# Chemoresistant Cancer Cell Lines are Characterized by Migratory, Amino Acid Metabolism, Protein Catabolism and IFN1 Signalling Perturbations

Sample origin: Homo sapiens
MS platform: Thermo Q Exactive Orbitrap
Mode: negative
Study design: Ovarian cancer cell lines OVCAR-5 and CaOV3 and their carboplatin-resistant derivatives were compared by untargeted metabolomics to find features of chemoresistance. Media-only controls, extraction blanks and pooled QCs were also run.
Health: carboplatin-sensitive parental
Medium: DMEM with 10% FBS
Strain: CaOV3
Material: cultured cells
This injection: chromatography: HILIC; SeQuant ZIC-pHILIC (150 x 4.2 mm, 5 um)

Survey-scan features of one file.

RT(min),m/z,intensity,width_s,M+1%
18.60,94.980,2.0e6,5,-
18.60,138.860,7.7e5,121,-
18.62,604.069,9.0e5,15,21
18.68,96.960,2.0e6,4,-
18.69,172.917,9.7e5,86,-
18.69,90.971,7.9e5,47,-
18.71,228.975,3.2e6,9,7
18.71,482.960,1.0e6,37,15
18.75,111.008,3.6e6,17,6
18.75,87.008,1.5e6,10,-
18.75,272.827,9.3e5,11,-
18.77,288.918,1.2e6,5,-
18.77,185.868,9.2e5,215,-
18.77,290.916,8.5e5,5,-
18.79,294.993,1.4e6,13,-
18.79,174.908,1.1e6,17,-
18.79,326.943,7.5e5,13,-
18.80,288.987,5.1e6,10,8
18.80,308.794,7.3e5,13,-
18.82,190.882,2.7e6,16,-
18.82,270.839,1.6e6,12,-
18.82,152.926,1.4e6,14,-
18.82,136.914,1.2e6,12,-
18.82,152.917,1.1e6,14,-
18.82,466.773,6.7e5,9,-
18.83,196.916,2.4e6,15,-
18.83,330.851,2.0e6,9,-
18.83,195.926,1.3e6,8,-
18.83,196.931,1.2e6,9,-
18.83,368.806,1.2e6,11,-
18.83,176.917,7.6e5,9,-
18.83,428.817,5.9e5,7,-
18.85,216.909,1.9e6,10,-
18.85,234.881,1.2e6,9,-
18.85,254.864,7.4e5,15,-
18.85,352.832,6.4e5,9,-
18.85,504.728,6.3e5,11,-
18.86,118.942,2.7e6,15,-
18.86,232.764,2.1e6,46,-
18.86,385.695,1.4e6,109,-
